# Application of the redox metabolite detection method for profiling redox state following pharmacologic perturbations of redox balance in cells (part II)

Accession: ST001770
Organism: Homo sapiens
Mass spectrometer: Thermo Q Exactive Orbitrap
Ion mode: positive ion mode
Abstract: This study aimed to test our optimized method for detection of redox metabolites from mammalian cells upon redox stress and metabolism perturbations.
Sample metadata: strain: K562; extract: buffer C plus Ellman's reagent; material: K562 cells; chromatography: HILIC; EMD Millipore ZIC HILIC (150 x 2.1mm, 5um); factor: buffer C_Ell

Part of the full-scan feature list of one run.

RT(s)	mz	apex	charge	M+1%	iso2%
432	384.143	1.4e6	-	-	-
432	368.166	1.3e6	-	-	-
432	327.157	1.2e6	-	-	-
435	116.066	5.4e6	-	-	-
435	74.096	4.7e6	-	-	-
435	241.154	2.5e6	1	16	-
437	116.075	3.8e6	-	-	-
437	189.123	1.2e6	-	-	-
441	170.092	4.8e7	1	8	-
441	74.096	5.7e6	-	-	-
441	130.159	1.9e6	-	-	-
441	129.138	1.5e6	-	-	-
441	350.976	1.3e6	-	-	-
443	119.049	4.0e6	1	7	-
443	343.233	1.4e6	1	16	-
443	226.044	1.2e6	-	-	-
445	182.081	8.4e7	1	10	1
445	165.054	2.3e7	1	10	-
445	136.075	1.7e7	1	12	-
445	123.044	6.9e6	1	6	-
445	204.063	4.5e6	1	9	-
445	147.044	4.1e6	1	12	-
445	192.108	2.9e6	-	-	-
445	206.102	2.1e6	1	10	-
448	234.076	3.5e6	1	8	6
448	250.050	1.7e6	-	-	-
450	229.154	2.0e6	1	12	-
450	146.081	2.0e6	1	8	-
458	162.112	1.2e8	1	7	-
458	124.087	2.8e6	-	-	-
461	160.133	7.8e6	1	8	-
465	146.117	2.1e7	1	7	-
467	144.102	2.0e6	1	7	-
469	197.089	4.1e6	1	5	3
469	810.131	1.8e6	1	25	10
469	385.128	1.4e6	1	15	-
469	104.070	1.2e6	-	-	-
471	175.107	1.2e7	1	7	-
471	180.086	1.5e6	-	-	-
474	203.052	1.7e7	1	6	1
474	198.089	1.9e6	1	5	-
474	202.082	1.2e6	1	7	-
476	232.042	1.3e6	1	7	-
476	214.032	1.2e6	-	-	-
478	166.053	7.6e6	1	5	4
478	188.035	3.0e6	1	5	4
478	173.092	2.4e6	1	9	-
487	247.078	1.5e6	1	7	-
489	168.076	1.6e6	1	8	-
491	344.090	1.2e6	1	12	-
493	205.068	1.9e7	1	6	1
493	170.092	6.3e6	-	-	-
493	124.087	2.4e6	-	-	-
493	247.057	1.3e6	1	7	-
497	319.004	1.0e8	1	11	8
497	340.986	1.4e7	1	11	8
497	637.002	1.1e7	1	25	17
497	300.994	4.8e6	1	11	8
497	356.960	1.9e6	1	11	11
497	658.984	1.8e6	1	23	19
497	323.011	1.5e6	1	8	11
502	247.139	9.0e6	1	9	-
502	124.087	1.9e6	-	-	-
502	148.096	1.3e6	-	-	-
504	322.106	1.4e6	1	11	-
504	174.087	1.1e6	-	-	-
506	229.118	6.7e6	1	11	-
506	194.102	4.8e6	-	-	-
506	276.195	4.1e6	1	18	-
506	104.070	2.3e6	-	-	-
506	237.107	1.8e6	1	8	-
506	205.118	1.6e6	-	-	-
506	401.213	1.4e6	1	19	-
506	364.062	1.3e6	1	15	-
508	183.086	4.8e6	1	6	-
508	239.138	1.9e6	-	-	-
508	85.028	1.3e6	-	-	-
508	165.075	1.2e6	-	-	-
508	314.084	1.2e6	-	-	-
510	174.039	9.6e6	1	7	-
510	192.050	9.0e6	1	7	-
510	210.060	6.4e6	1	7	-
510	274.091	3.4e6	1	13	-
510	149.023	2.5e6	1	11	-
510	338.341	1.6e6	1	31	-
510	225.071	1.5e6	-	-	-
510	196.073	1.3e6	-	-	-
510	146.045	1.3e6	-	-	-
510	208.045	1.1e6	-	-	-
512	198.097	5.7e7	1	7	-
512	212.095	5.1e7	1	7	5
512	180.086	1.8e7	1	6	-
512	145.049	6.2e6	-	-	-
512	383.115	4.4e6	1	14	-
512	162.076	4.0e6	1	5	-
512	713.065	3.9e6	1	7	75
512	711.068	2.9e6	1	9	-
512	338.049	2.7e6	-	-	-
512	163.060	2.6e6	-	-	-
512	176.091	2.6e6	1	10	-
512	226.128	2.5e6	-	-	-
512	340.046	2.1e6	-	-	-
512	709.071	1.7e6	-	-	-
512	717.059	1.7e6	-	-	-
512	190.034	1.6e6	-	-	-
512	97.028	1.5e6	-	-	-
512	446.053	1.3e6	-	-	-
512	336.052	1.3e6	-	-	-
512	114.055	1.1e6	-	-	-
515	120.065	8.4e7	1	4	1
515	203.052	6.4e7	1	7	1
515	102.055	1.2e7	1	4	-
515	74.060	6.9e6	-	-	-
515	232.042	5.5e6	1	7	-
515	184.073	5.2e6	-	-	-
515	244.078	1.7e6	-	-	-
515	263.073	1.7e6	-	-	-
515	310.112	1.6e6	-	-	-
515	219.133	1.5e6	-	-	-
515	375.198	1.4e6	-	-	-
515	125.076	1.3e6	-	-	-
515	214.032	1.2e6	-	-	-
517	156.077	1.2e8	1	7	-
517	110.071	8.5e6	1	6	-
517	165.088	3.0e6	-	-	-
517	178.058	1.6e6	-	-	-
519	132.077	5.1e8	-	-	-
519	441.162	6.9e6	1	22	-
519	104.107	2.3e6	-	-	-
519	355.067	1.2e6	-	-	-
519	251.123	1.1e6	-	-	-
521	258.109	4.2e8	1	8	1
521	280.091	1.1e7	-	-	-
521	132.070	7.4e6	-	-	-
521	343.163	1.7e6	-	-	-
521	259.107	1.3e6	-	-	-
523	515.212	1.0e7	1	18	-
523	258.098	2.8e6	-	-	-
523	537.194	2.0e6	-	-	-
523	666.130	1.7e6	-	-	-
525	132.076	1.7e9	1	4	-
525	90.055	4.8e7	-	-	-
525	389.178	2.8e7	1	13	-
525	114.066	1.3e7	-	-	-
525	115.050	1.8e6	-	-	-
528	132.067	4.8e7	-	-	-
528	263.145	3.8e7	1	8	-
528	133.073	1.6e7	1	5	-
528	132.082	1.2e7	-	-	-
530	91.058	1.5e6	-	-	-
530	134.083	1.2e6	-	-	-
532	132.082	4.8e6	-	-	-
532	133.068	4.0e6	1	12	-
534	86.060	3.5e6	-	-	-
534	114.055	1.5e6	-	-	-
534	132.086	1.3e6	-	-	-
536	129.066	2.6e7	1	5	-
536	132.082	3.8e6	-	-	-
536	355.067	3.6e6	1	12	-
536	230.095	1.8e6	1	20	-
538	156.077	9.6e7	1	6	-
538	203.052	1.4e7	1	7	-
538	146.165	1.4e7	1	9	-
538	301.126	8.2e6	1	7	-
538	141.999	4.3e6	-	-	-
538	165.088	3.5e6	-	-	-
538	297.056	2.8e6	-	-	-
538	192.039	2.2e6	-	-	-
538	129.138	1.6e6	-	-	-
538	123.988	1.5e6	-	-	-
538	298.115	1.5e6	-	-	-
538	194.102	1.4e6	-	-	-
538	232.042	1.3e6	-	-	-
540	170.057	8.8e7	1	4	1
540	339.107	1.0e7	1	9	-
540	325.126	4.7e6	-	-	-
540	348.069	4.7e6	1	8	-
540	72.081	1.4e6	-	-	-
543	229.118	1.6e7	1	10	-
543	398.168	2.8e6	-	-	-
543	316.126	1.9e6	-	-	-
543	686.096	1.3e6	1	21	-
545	84.044	1.9e7	-	-	-
545	332.561	1.2e7	2	24	-
545	146.092	7.7e6	-	-	-
545	123.055	4.2e6	1	6	-
545	74.096	3.0e6	-	-	-
547	664.115	3.6e7	1	25	5
547	101.071	6.4e6	-	-	-
547	169.058	3.6e6	-	-	-
547	147.082	3.0e6	-	-	-
547	147.069	1.9e6	-	-	-
547	542.068	1.6e6	1	23	-
547	73.790	1.2e6	-	-	-
549	147.076	5.4e8	1	6	1
549	110.027	6.3e6	-	-	-
549	171.076	1.2e6	-	-	-
551	130.050	3.7e8	1	5	1
551	84.044	2.3e7	1	4	-
551	148.073	3.9e6	-	-	-
